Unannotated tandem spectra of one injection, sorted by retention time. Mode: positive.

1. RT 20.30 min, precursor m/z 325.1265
mz|rel. int.
105.070|100
105.115|9
107.092|10
110.101|14
129.909|13
135.894|28
136.922|17
139.071|34
140.954|10
144.918|13
157.002|23
158.968|55
176.982|8
177.975|12
178.909|7
179.842|18
183.064|29
189.071|21
198.917|17
202.926|9
202.960|7
205.095|38
206.827|8
214.858|32
220.914|8
247.122|16
250.923|8
262.865|23

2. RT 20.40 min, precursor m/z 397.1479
mz|rel. int.
104.009|9
110.075|36
144.927|20
152.913|20
158.888|23
160.901|6
176.877|28
178.057|29
180.865|48
186.927|7
186.972|6
187.101|31
197.082|17
212.812|6
220.902|18
246.025|6
249.133|7
256.001|8
257.249|6
264.872|35
272.274|7
291.045|100
291.159|7
298.050|10
325.116|7
336.806|7
349.839|7

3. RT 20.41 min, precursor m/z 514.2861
mz|rel. int.
100.043|22
100.117|7
117.059|19
126.097|100
172.894|6
175.026|12
194.891|5
199.765|7
200.786|5
203.091|7
212.071|23
216.060|6
290.105|7
319.208|5
325.151|38
327.103|9
342.905|6
356.842|16
365.158|7
382.142|6
436.149|5
440.816|5
451.835|11
468.975|5
492.853|6
496.264|12

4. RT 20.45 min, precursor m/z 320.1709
mz|rel. int.
100.049|100
101.052|29
102.966|18
115.848|4
124.939|8
125.053|44
128.057|4
131.894|4
133.055|13
135.074|18
142.889|4
155.073|5
168.809|6
173.859|4
180.895|14
202.828|6
202.897|11
203.170|4
218.069|16
239.753|6
256.128|24
256.187|5
285.775|7

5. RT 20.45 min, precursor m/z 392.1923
mz|rel. int.
100.049|100
101.884|8
101.920|16
111.040|22
117.045|30
118.915|39
119.046|12
121.024|64
121.052|24
136.061|60
136.925|19
144.937|56
152.906|8
163.934|11
167.806|16
172.115|17
214.850|50
226.098|59
250.970|8
256.088|41
260.854|14
267.079|16
270.878|20
292.856|40
299.131|18
315.034|9
350.792|9
384.966|12

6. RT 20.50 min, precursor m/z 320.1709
mz|rel. int.
100.049|100
100.111|7
101.054|43
105.058|12
110.946|5
116.992|9
120.904|6
120.930|6
125.059|12
128.892|5
129.069|16
130.919|27
140.037|6
141.082|5
144.920|13
184.907|27
187.899|7
199.135|5
200.111|6
202.902|30
215.970|5
276.234|5
303.944|5

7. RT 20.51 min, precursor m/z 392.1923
mz|rel. int.
100.047|100
113.893|5
117.007|24
134.060|5
136.065|41
136.152|4
166.097|8
190.826|6
200.889|4
208.085|31
215.859|14
227.132|14
233.094|8
240.856|4
244.882|7
269.306|6
269.884|15
269.931|5
272.247|5
273.062|6
279.167|7
282.092|8
283.118|18
285.071|12
299.114|9
313.167|6
335.074|6
335.815|6

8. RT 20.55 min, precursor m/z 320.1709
mz|rel. int.
100.047|100
100.892|6
104.940|5
107.074|11
117.000|2
121.952|20
125.064|14
132.084|8
132.113|3
137.039|8
156.880|18
158.958|3
162.849|3
190.121|2
202.907|39
216.928|3
218.012|2
220.854|2
225.755|3
230.876|4
231.857|18
236.036|3
246.968|4
298.788|2
299.739|2

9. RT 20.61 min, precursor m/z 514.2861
mz|rel. int.
113.051|14
113.149|7
119.060|5
120.924|5
121.101|34
133.090|100
140.065|73
150.867|6
184.964|5
213.007|27
243.112|40
259.142|16
263.099|36
287.832|15
313.863|46
315.268|7
350.366|5
368.247|9
381.156|5
384.144|13
400.038|7
406.827|5
422.463|6
422.805|15
448.721|6
457.911|5
482.374|5
509.268|16

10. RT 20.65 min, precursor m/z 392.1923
mz|rel. int.
100.046|63
109.101|18
115.004|28
124.053|40
136.059|100
136.936|27
137.055|15
143.087|16
156.056|36
166.096|26
197.093|34
210.092|15
212.901|19
231.862|26
234.868|27
238.084|39
239.085|23
254.075|51
255.132|14
256.098|49
257.140|56
269.103|69
271.113|16
283.116|74
285.126|15
299.109|80
306.267|16
336.038|24

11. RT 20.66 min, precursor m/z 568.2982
mz|rel. int.
100.044|100
100.132|4
129.103|11
138.166|5
142.862|4
189.772|4
196.993|4
215.094|5
220.214|3
233.090|11
241.043|16
285.159|5
285.231|4
294.239|9
301.076|12
322.136|16
322.195|4
342.322|4
348.357|7
364.895|7
368.156|6
373.028|5
390.761|6
407.398|5
408.802|14
483.707|5
515.994|4
551.298|7

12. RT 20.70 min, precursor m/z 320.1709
mz|rel. int.
100.046|100
100.105|10
101.067|3
101.132|5
112.004|2
113.875|5
115.145|6
124.076|3
136.929|46
152.900|8
160.838|3
171.978|9
173.966|7
174.960|10
183.106|8
184.909|5
186.916|6
197.927|3
202.912|9
207.806|2
239.080|2
244.867|6
248.097|3
285.724|3

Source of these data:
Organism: Homo sapiens
MS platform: 6530 QTOF
Time: 4 h
Data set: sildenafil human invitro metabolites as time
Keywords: sildenafil, metabolism
Repository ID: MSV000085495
